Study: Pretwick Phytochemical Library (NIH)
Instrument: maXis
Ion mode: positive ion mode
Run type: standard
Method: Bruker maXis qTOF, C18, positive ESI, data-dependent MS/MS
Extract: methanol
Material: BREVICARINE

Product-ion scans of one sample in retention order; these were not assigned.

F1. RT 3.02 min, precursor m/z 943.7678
240.983[622]
311.121[754]
336.895[566]
442.489[1000]
454.721[528]
490.774[566]
492.852[566]
520.055[641]
525.871[849]
614.393[754]
721.029[849]
739.806[773]
850.035[566]
902.862[736]

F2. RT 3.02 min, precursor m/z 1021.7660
169.045[457]
171.064[359]
261.094[315]
485.471[620]
509.920[424]
535.969[370]
608.880[315]
664.725[348]
808.193[424]
837.801[402]
866.453[424]
944.008[696]
944.984[1000]
946.023[424]

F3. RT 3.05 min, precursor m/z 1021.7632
107.968[323]
185.022[333]
232.092[353]
379.260[314]
382.083[284]
451.878[284]
470.369[314]
618.024[353]
668.800[402]
678.668[363]
686.925[431]
718.024[441]
873.704[392]
943.997[1000]

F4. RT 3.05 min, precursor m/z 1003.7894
157.082[376]
376.953[495]
500.864[409]
553.831[387]
572.810[301]
689.034[323]
707.779[365]
765.682[441]
809.212[452]
812.839[323]
845.955[462]
943.983[1000]
944.040[365]
944.997[376]

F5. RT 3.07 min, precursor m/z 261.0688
132.086[531]
144.078[1000]
156.970[418]
161.058[439]
170.090[367]
185.117[490]
191.064[398]
209.961[469]
216.942[286]
221.912[316]
236.852[306]

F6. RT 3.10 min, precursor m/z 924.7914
321.941[24]
341.931[29]
431.932[26]
433.958[25]
453.943[35]
454.928[29]
563.953[26]
565.956[25]
677.973[118]
678.968[31]
789.993[151]
790.992[42]
922.008[1000]
923.010[311]

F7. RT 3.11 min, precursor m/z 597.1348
103.054[124]
233.118[151]
237.138[178]
268.180[312]
278.104[117]
289.046[102]
315.073[120]
328.087[1000]
329.093[239]
330.095[598]
331.097[161]
331.322[107]
332.104[349]
333.106[105]

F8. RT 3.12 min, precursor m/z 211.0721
104.962[316]
115.056[297]
128.048[297]
128.109[290]
135.102[394]
153.060[297]
164.961[316]
167.076[619]
168.097[329]
172.110[297]
183.051[574]
195.088[1000]
196.097[445]
209.107[471]

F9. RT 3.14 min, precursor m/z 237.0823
98.044[61]
130.938[62]
154.065[119]
155.070[64]
167.070[64]
168.080[121]
181.075[148]
182.082[92]
183.090[71]
195.088[223]
196.065[62]
196.099[1000]
197.103[110]
221.104[96]

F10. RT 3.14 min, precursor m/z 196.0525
120.954[323]
123.141[346]
127.057[399]
132.042[391]
140.056[316]
141.068[609]
152.055[353]
154.067[1000]
155.061[586]
166.071[714]
167.084[406]
168.077[812]
179.043[391]
181.075[556]

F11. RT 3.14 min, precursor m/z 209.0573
107.141[290]
115.055[303]
139.050[536]
141.070[452]
167.071[555]
168.083[471]
169.076[374]
181.078[516]
193.074[432]
194.086[355]
195.088[562]
196.098[1000]
197.100[342]
206.086[355]

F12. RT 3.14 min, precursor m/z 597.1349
141.993[141]
196.095[118]
223.115[133]
237.137[302]
268.182[585]
269.177[128]
270.765[159]
321.925[130]
328.084[905]
329.089[340]
330.097[1000]
332.098[205]
333.121[120]
454.747[120]

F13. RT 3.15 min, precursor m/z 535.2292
109.084[50]
161.976[43]
196.093[110]
197.170[54]
204.179[44]
212.129[49]
213.058[62]
237.136[414]
238.133[55]
241.305[57]
268.179[1000]
269.183[222]
270.991[54]
349.928[43]

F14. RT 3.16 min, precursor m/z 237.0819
105.070[150]
154.063[275]
156.972[121]
168.079[234]
180.075[156]
181.097[191]
182.097[136]
195.088[234]
196.097[1000]
197.103[318]
197.125[162]
198.093[127]
207.087[142]
209.111[156]

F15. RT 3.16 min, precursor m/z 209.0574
115.071[83]
138.960[380]
149.998[204]
167.072[444]
168.071[537]
169.079[389]
180.064[185]
182.086[444]
183.054[1000]
193.061[352]
195.093[843]
196.095[509]
207.095[426]
207.118[315]

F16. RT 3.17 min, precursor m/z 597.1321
146.966[139]
186.966[117]
195.102[106]
237.135[104]
268.179[218]
269.183[106]
285.051[121]
292.862[117]
328.086[1000]
329.092[308]
330.099[777]
331.100[344]
332.104[425]
346.134[112]

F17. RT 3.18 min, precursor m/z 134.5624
97.042[294]
98.049[919]
107.052[236]
113.038[292]
114.046[175]
115.055[1000]
116.045[164]
116.059[292]
117.055[194]
126.046[355]
127.052[439]
128.052[614]
130.066[228]
131.136[158]

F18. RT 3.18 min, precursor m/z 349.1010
119.962[725]
199.019[706]
224.979[784]
246.914[1000]
265.142[824]

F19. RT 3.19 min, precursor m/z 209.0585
98.051[297]
98.976[81]
170.960[326]
174.986[244]
195.089[1000]
196.100[244]
196.798[70]
197.106[87]

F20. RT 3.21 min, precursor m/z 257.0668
115.056[538]
130.063[527]
131.075[903]
167.919[505]
169.075[1000]
170.088[538]
171.101[538]
182.096[452]
183.054[484]
188.056[538]
195.088[882]
211.123[807]
216.926[505]
242.131[753]

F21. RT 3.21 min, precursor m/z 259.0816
115.058[496]
131.072[460]
137.068[469]
157.085[522]
158.936[425]
159.004[469]
168.084[469]
169.078[531]
174.951[434]
181.085[425]
184.168[442]
195.095[1000]
196.117[398]
197.117[460]

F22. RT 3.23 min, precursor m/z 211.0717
115.052[112]
116.058[163]
128.048[128]
140.048[150]
143.070[160]
159.029[128]
159.046[67]
160.044[156]
168.981[93]
169.076[131]
184.811[86]
195.090[1000]
196.095[179]
197.089[102]

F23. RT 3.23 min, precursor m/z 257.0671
128.062[221]
128.923[231]
144.088[256]
144.157[231]
147.058[292]
156.074[271]
166.065[281]
179.160[261]
182.094[266]
183.047[241]
186.131[281]
195.084[538]
196.095[427]
211.121[1000]

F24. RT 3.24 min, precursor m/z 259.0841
97.070[485]
102.010[485]
127.863[646]
146.066[677]
156.082[535]
158.097[778]
169.074[758]
170.082[505]
181.089[748]
183.089[505]
195.090[849]
196.094[1000]
211.123[596]
216.011[616]

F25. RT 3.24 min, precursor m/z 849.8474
185.946[266]
236.950[317]
322.914[281]
387.255[324]
484.923[245]
484.954[252]
485.304[302]
496.114[381]
535.900[388]
563.956[317]
672.779[281]
675.689[266]
675.973[338]
808.001[1000]

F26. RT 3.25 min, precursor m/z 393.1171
149.019[613]
257.978[755]
260.946[388]
282.058[837]
306.870[327]
309.155[653]
316.338[1000]

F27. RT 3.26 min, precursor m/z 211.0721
115.054[117]
128.059[213]
140.930[239]
155.974[218]
166.064[228]
167.066[234]
169.076[244]
180.125[284]
183.051[274]
183.124[198]
194.086[178]
195.089[746]
196.095[1000]
198.107[239]

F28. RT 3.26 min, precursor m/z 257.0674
103.054[306]
114.025[273]
131.002[262]
142.064[268]
142.123[257]
156.082[284]
169.079[536]
170.096[257]
184.114[257]
193.078[257]
195.092[1000]
196.096[410]
211.120[678]
212.136[295]

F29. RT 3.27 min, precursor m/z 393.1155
146.937[447]
149.022[1000]
159.029[671]
166.026[513]
168.962[290]
174.980[526]
204.904[487]
204.941[605]
249.793[66]
256.860[632]
271.968[487]
275.934[250]
386.288[474]

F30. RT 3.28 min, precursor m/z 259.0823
131.071[492]
145.052[500]
145.081[408]
146.065[450]
157.095[458]
158.099[408]
168.066[483]
169.075[1000]
181.102[392]
186.132[683]
195.093[942]
196.102[492]
197.105[417]
211.120[817]

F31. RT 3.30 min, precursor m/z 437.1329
156.930[476]
180.968[738]
186.914[929]
215.990[881]
246.901[809]
246.964[1000]
292.028[357]
316.873[405]
361.773[214]
368.894[809]
375.131[405]
386.339[952]

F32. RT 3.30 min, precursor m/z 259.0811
115.061[293]
144.084[546]
153.982[345]
155.073[305]
156.081[305]
168.082[322]
169.077[529]
170.101[328]
171.098[535]
182.096[408]
186.124[454]
195.094[689]
196.097[1000]
211.121[460]

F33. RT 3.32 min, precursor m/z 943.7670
107.966[627]
189.059[762]
342.927[576]
380.932[949]
380.971[610]
386.167[728]
451.476[1000]
527.762[728]
640.872[593]
673.012[830]
729.691[661]
752.866[830]
840.897[864]
901.990[847]

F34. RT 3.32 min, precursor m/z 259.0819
100.930[206]
105.966[172]
116.977[183]
141.022[191]
144.079[294]
158.059[183]
168.076[179]
169.077[492]
182.097[172]
184.963[206]
186.122[214]
195.091[1000]
196.100[176]
211.124[477]

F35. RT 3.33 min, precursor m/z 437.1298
139.980[707]
144.080[724]
151.153[776]
187.916[621]
221.112[1000]
251.877[759]
277.060[983]
288.343[949]
296.881[776]
328.171[431]
362.276[379]
370.275[621]
396.802[621]
416.255[535]

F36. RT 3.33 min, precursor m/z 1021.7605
297.097[289]
318.150[649]
477.745[309]
495.817[433]
528.499[464]
628.024[392]
680.192[361]
698.833[340]
724.721[268]
737.708[278]
755.900[371]
826.743[340]
859.986[289]
944.016[1000]

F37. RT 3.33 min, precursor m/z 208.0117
104.051[231]
115.041[301]
122.967[224]
133.103[333]
134.033[250]
141.058[289]
143.053[224]
146.023[436]
149.968[212]
167.077[250]
168.082[314]
190.052[289]
195.090[1000]
196.097[276]

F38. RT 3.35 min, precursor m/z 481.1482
150.093[478]
172.928[543]
223.939[696]
245.007[870]
273.115[804]
308.005[979]
312.347[304]
315.963[826]
352.181[674]
369.005[565]
378.202[891]
381.037[609]
400.669[1000]
479.181[565]

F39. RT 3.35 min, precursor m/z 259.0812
105.888[290]
131.150[295]
152.949[337]
155.073[442]
156.076[421]
157.087[358]
168.081[684]
169.072[521]
170.096[432]
182.091[484]
186.128[284]
195.093[1000]
196.104[405]
211.120[737]

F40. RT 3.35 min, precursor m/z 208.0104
100.992[278]
105.109[31]
120.017[376]
132.015[309]
134.026[228]
146.022[438]
178.011[247]
183.051[228]
190.049[556]
194.097[204]
195.092[1000]
196.092[265]
199.075[241]

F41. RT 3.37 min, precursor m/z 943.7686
304.994[955]
376.285[568]
376.899[886]
433.094[682]
457.803[1000]
464.890[795]
522.749[795]
550.847[682]
601.736[750]
678.723[864]
695.086[795]
747.632[705]
801.682[545]
906.034[1000]

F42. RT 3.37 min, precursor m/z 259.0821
118.065[677]
130.063[959]
142.059[535]
143.060[485]
144.078[737]
150.012[576]
164.062[495]
168.080[788]
169.073[1000]
170.078[556]
170.097[707]
195.087[798]
196.092[849]
211.121[758]

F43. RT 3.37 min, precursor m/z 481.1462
231.059[909]
319.852[909]
333.001[1000]
343.964[970]
364.883[151]
396.913[758]
427.936[758]

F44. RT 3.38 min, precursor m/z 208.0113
103.040[494]
106.023[341]
132.008[450]
145.018[374]
146.023[813]
146.891[297]
147.031[549]
168.050[308]
178.008[494]
183.056[483]
190.048[1000]
191.048[583]
193.036[472]
195.089[385]

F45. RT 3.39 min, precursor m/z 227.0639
115.053[449]
116.055[373]
138.964[331]
142.062[356]
144.078[373]
156.972[441]
160.997[339]
168.068[339]
169.014[373]
169.089[398]
188.056[432]
195.093[373]
209.104[1000]
210.106[407]

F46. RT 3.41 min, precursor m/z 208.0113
100.996[299]
106.070[314]
109.065[321]
117.014[285]
118.021[394]
130.031[343]
133.018[277]
134.060[314]
146.022[540]
147.031[643]
151.025[409]
168.068[314]
174.018[321]
190.050[1000]

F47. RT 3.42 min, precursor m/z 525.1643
200.876[1000]
274.947[804]
282.315[941]
282.881[725]
301.076[706]
317.798[706]
319.159[686]
338.233[784]
353.856[863]
354.942[569]
355.014[627]
413.887[961]
437.217[647]
523.302[667]

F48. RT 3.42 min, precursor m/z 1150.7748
227.152[330]
303.106[385]
313.062[367]
546.037[330]
616.882[385]
628.698[367]
760.306[339]
789.747[303]
864.662[330]
909.716[339]
943.987[1000]
945.025[321]
999.153[330]
1023.934[321]

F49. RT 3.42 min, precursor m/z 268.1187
109.065[631]
141.041[442]
141.071[547]
141.969[600]
166.075[442]
168.089[495]
179.018[453]
179.086[842]
181.064[484]
187.028[568]
191.092[463]
195.095[958]
196.105[1000]
237.134[484]

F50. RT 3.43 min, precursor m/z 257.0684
115.055[261]
142.067[281]
144.078[271]
168.068[274]
169.078[1000]
171.101[294]
182.093[618]
195.091[579]
196.100[846]
197.099[382]
199.116[274]
200.110[291]
211.124[961]
242.118[284]

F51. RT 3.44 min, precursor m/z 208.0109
117.020[174]
118.027[174]
132.006[281]
134.058[182]
140.050[174]
146.026[360]
147.031[403]
161.013[217]
168.056[194]
171.046[194]
183.073[253]
190.050[1000]
191.048[202]
195.088[324]

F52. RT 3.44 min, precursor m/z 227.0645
115.052[180]
140.057[113]
142.068[109]
143.010[113]
152.133[109]
154.066[118]
167.057[152]
168.069[152]
192.995[126]
193.078[163]
194.081[206]
207.087[223]
209.107[1000]
210.108[105]

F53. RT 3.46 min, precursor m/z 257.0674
115.053[64]
142.065[162]
144.080[116]
167.073[86]
169.076[442]
170.083[66]
183.053[90]
183.099[72]
186.129[81]
195.091[1000]
196.098[716]
197.102[64]
211.123[542]
212.125[64]

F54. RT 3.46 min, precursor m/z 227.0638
115.053[95]
142.065[54]
144.081[36]
167.066[44]
168.066[120]
169.076[160]
181.076[68]
182.085[49]
183.089[44]
193.076[204]
194.079[52]
207.088[53]
209.107[1000]
210.109[155]

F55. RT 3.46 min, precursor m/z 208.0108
104.047[365]
117.022[350]
129.018[336]
130.042[336]
132.897[343]
133.018[350]
140.053[336]
146.022[1000]
147.030[628]
162.018[321]
182.078[409]
190.050[934]
192.067[328]
196.105[328]

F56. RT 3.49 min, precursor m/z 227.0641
115.055[199]
116.058[68]
142.063[69]
167.073[94]
168.069[92]
169.073[281]
181.074[106]
182.089[80]
193.075[153]
194.085[104]
207.089[72]
209.107[1000]
210.110[209]
211.120[102]

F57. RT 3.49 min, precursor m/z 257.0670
127.055[222]
128.050[222]
142.068[222]
143.073[350]
154.066[231]
167.073[667]
169.080[615]
170.106[265]
181.100[269]
194.100[235]
195.091[1000]
196.098[615]
209.105[432]
211.122[688]

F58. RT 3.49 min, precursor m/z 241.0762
102.994[224]
142.881[188]
168.067[325]
182.086[451]
191.946[251]
193.072[451]
195.096[518]
208.100[518]
209.073[204]
209.105[961]
210.112[698]
211.120[373]
223.123[1000]
234.210[216]

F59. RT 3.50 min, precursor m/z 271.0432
131.047[491]
134.090[380]
165.017[537]
183.096[528]
190.075[472]
197.096[463]
198.093[407]
206.091[537]
207.090[1000]
226.106[370]
239.028[361]
243.108[389]
244.114[472]
253.129[398]

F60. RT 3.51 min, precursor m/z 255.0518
134.944[128]
139.049[128]
141.150[140]
167.074[823]
168.079[320]
169.087[667]
170.088[207]
182.096[1000]
183.058[170]
183.101[192]
195.088[571]
196.094[163]
209.106[712]
227.115[305]

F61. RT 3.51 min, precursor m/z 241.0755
120.903[271]
125.008[311]
180.072[260]
182.084[316]
193.073[505]
207.098[377]
208.094[444]
209.108[1000]
210.114[454]
211.090[240]
211.124[413]
222.120[265]
223.123[857]
224.123[240]

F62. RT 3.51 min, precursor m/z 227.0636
140.050[195]
140.067[161]
142.066[190]
156.975[201]
166.059[184]
168.063[236]
169.074[293]
172.897[230]
182.086[218]
192.081[253]
193.086[253]
195.088[178]
209.105[1000]
210.108[270]

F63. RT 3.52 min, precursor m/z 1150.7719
132.989[358]
230.041[292]
232.158[248]
308.295[234]
311.156[453]
388.650[350]
536.992[241]
619.198[372]
714.775[255]
846.754[307]
921.998[263]
943.994[1000]
944.997[307]
946.004[321]

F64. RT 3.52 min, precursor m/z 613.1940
129.985[762]
142.939[833]
246.095[857]
294.889[952]
299.114[905]
311.753[977]
320.953[810]
358.905[1000]
397.917[1000]
409.091[786]
411.025[810]
444.677[881]
491.757[810]
610.360[952]

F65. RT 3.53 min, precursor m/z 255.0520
154.064[93]
167.073[1000]
168.079[368]
169.089[459]
170.089[99]
180.081[92]
182.095[849]
183.100[107]
191.072[100]
192.078[158]
193.078[171]
194.083[87]
209.106[717]
227.114[296]

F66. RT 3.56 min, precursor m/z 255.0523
154.064[93]
167.072[1000]
168.079[379]
169.088[386]
181.084[97]
182.096[862]
183.099[113]
193.076[97]
194.082[91]
195.088[75]
196.098[169]
209.106[456]
210.110[101]
227.116[90]

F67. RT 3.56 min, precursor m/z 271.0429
117.057[205]
166.066[345]
170.060[377]
170.097[550]
180.084[321]
182.082[522]
183.071[293]
191.072[209]
198.086[221]
206.085[470]
207.090[1000]
225.102[382]
226.073[209]
243.112[341]

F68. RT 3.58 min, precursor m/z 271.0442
112.131[252]
115.035[243]
139.053[257]
156.075[252]
166.935[257]
167.070[437]
181.075[296]
183.087[432]
184.082[296]
198.095[480]
207.089[1000]
225.100[354]
235.085[238]
243.117[393]

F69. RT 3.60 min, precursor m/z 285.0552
107.050[472]
127.052[400]
162.149[496]
179.994[456]
180.079[560]
181.089[864]
182.099[624]
183.065[464]
184.076[512]
194.096[824]
195.094[648]
205.074[568]
206.086[1000]
209.108[408]

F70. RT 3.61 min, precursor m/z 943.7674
197.097[796]
230.050[796]
252.016[898]
396.914[816]
404.975[735]
423.867[735]
429.515[857]
432.867[735]
451.980[796]
471.367[674]
485.361[1000]
498.493[735]
667.987[816]
672.873[980]

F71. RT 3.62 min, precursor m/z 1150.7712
122.914[150]
133.980[136]
230.041[153]
231.059[183]
466.884[120]
492.963[156]
654.115[130]
749.092[126]
824.233[203]
877.426[196]
922.753[130]
943.527[136]
943.996[1000]
944.984[196]

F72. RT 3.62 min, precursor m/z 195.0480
103.056[699]
114.042[494]
115.054[1000]
120.949[530]
124.002[819]
130.029[530]
136.015[422]
156.958[506]
163.103[349]
166.049[578]
167.060[494]
168.079[639]
174.021[542]
190.056[602]

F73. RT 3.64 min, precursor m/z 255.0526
154.064[103]
166.065[69]
167.073[1000]
168.078[382]
169.088[441]
170.091[76]
180.080[56]
182.096[988]
183.099[122]
192.080[125]
194.083[91]
209.107[737]
210.110[101]
227.117[313]

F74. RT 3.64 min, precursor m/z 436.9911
182.949[250]
184.938[311]
216.942[189]
226.109[189]
230.043[1000]
231.034[284]
232.046[81]
253.744[74]
272.041[284]
277.905[311]
278.965[230]
283.125[318]
377.193[230]
435.263[216]

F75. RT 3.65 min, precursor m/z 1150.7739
225.090[253]
230.039[229]
245.063[300]
252.019[253]
376.096[259]
703.507[224]
707.811[206]
871.382[365]
874.946[206]
897.900[247]
901.900[212]
936.522[241]
943.982[1000]
944.993[435]

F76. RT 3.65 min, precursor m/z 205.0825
117.020[580]
118.026[391]
120.021[283]
129.027[319]
133.025[297]
134.029[442]
135.051[355]
142.048[362]
146.024[841]
147.033[333]
162.013[370]
162.978[312]
175.025[348]
190.049[1000]

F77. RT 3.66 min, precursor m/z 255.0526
154.065[68]
167.073[1000]
168.078[427]
169.087[418]
180.078[61]
181.086[62]
182.095[752]
183.097[114]
192.077[87]
193.081[100]
194.082[56]
209.107[549]
210.109[100]
227.117[262]

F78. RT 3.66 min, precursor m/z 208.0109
118.027[82]
123.161[59]
141.056[80]
146.023[168]
147.030[102]
147.070[59]
162.018[73]
167.077[169]
168.068[127]
176.038[60]
183.054[120]
190.049[264]
195.092[1000]
196.100[379]

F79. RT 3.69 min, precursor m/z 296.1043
119.947[241]
166.938[290]
169.079[276]
188.118[248]
195.096[255]
196.100[1000]
197.106[241]
198.836[324]
209.099[297]
225.945[290]
237.144[552]
242.267[407]
247.117[324]
257.885[297]

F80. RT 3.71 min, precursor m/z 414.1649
146.108[415]
147.104[331]
160.115[731]
178.121[338]
189.941[446]
269.003[346]
311.855[385]
338.658[354]
341.241[300]
391.205[354]
396.257[1000]
397.263[608]
398.262[362]
400.757[300]

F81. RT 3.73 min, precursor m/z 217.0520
98.972[344]
115.985[500]
117.920[522]
132.904[633]
156.086[533]
158.099[1000]
186.101[444]
194.943[278]

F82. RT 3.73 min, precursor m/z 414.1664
116.925[491]
129.072[806]
143.091[584]
147.106[481]
158.094[444]
160.113[972]
161.117[537]
178.126[444]
213.000[444]
298.233[407]
324.030[454]
366.253[444]
373.141[426]
396.254[1000]

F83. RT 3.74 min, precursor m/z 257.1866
101.948[420]
131.976[470]
167.070[760]
168.081[460]
169.087[630]
180.058[530]
182.096[1000]
188.075[490]
195.096[750]
208.102[440]
209.104[950]
210.107[410]
227.119[400]
244.954[530]

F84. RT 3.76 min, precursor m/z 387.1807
112.957[339]
157.100[384]
163.075[357]
180.997[447]
195.110[286]
199.089[473]
205.130[1000]
206.132[812]
211.116[268]
211.897[259]
215.052[268]
236.968[348]
276.093[295]
359.249[303]

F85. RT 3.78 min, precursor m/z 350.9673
98.036[643]
104.974[551]
133.030[602]
149.010[551]
159.044[449]
161.009[684]
171.044[449]
173.017[551]
177.001[745]
178.125[571]
189.002[1000]
217.033[459]
233.036[521]
285.020[541]

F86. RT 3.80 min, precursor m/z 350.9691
114.070[488]
149.005[813]
159.045[732]
161.000[431]
170.040[431]
177.003[577]
184.052[423]
189.000[512]
199.016[659]
203.016[439]
207.008[431]
216.995[756]
231.009[1000]
254.112[447]

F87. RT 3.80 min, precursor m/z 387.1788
136.977[244]
178.116[442]
179.128[209]
205.129[1000]
206.131[227]
219.066[233]
241.998[279]
243.902[302]
247.161[291]
281.901[262]
301.138[262]
327.234[169]
339.032[215]
385.225[151]

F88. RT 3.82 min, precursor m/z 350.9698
147.025[406]
149.002[450]
159.044[416]
173.020[272]
177.001[906]
183.045[604]
185.011[277]
189.000[990]
199.021[510]
203.020[277]
207.013[267]
216.995[1000]
227.012[346]
257.010[282]

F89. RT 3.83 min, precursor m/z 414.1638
144.079[134]
145.090[180]
147.103[348]
156.190[126]
160.107[414]
160.881[139]
162.134[136]
178.117[170]
237.131[124]
291.899[117]
302.996[117]
308.085[126]
396.254[1000]
397.253[158]

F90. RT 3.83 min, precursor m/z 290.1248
98.972[255]
99.041[327]
101.948[249]
117.072[794]
119.083[291]
129.054[255]
132.077[279]
145.101[291]
148.112[1000]
158.082[273]
160.114[467]
218.937[291]
227.068[552]
288.204[260]

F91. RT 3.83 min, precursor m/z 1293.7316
239.127[79]
287.870[83]
315.185[101]
330.298[110]
372.738[79]
372.965[158]
373.033[1000]
374.034[406]
375.035[151]
533.815[110]
631.980[79]
767.975[95]
1035.865[86]
1129.414[92]
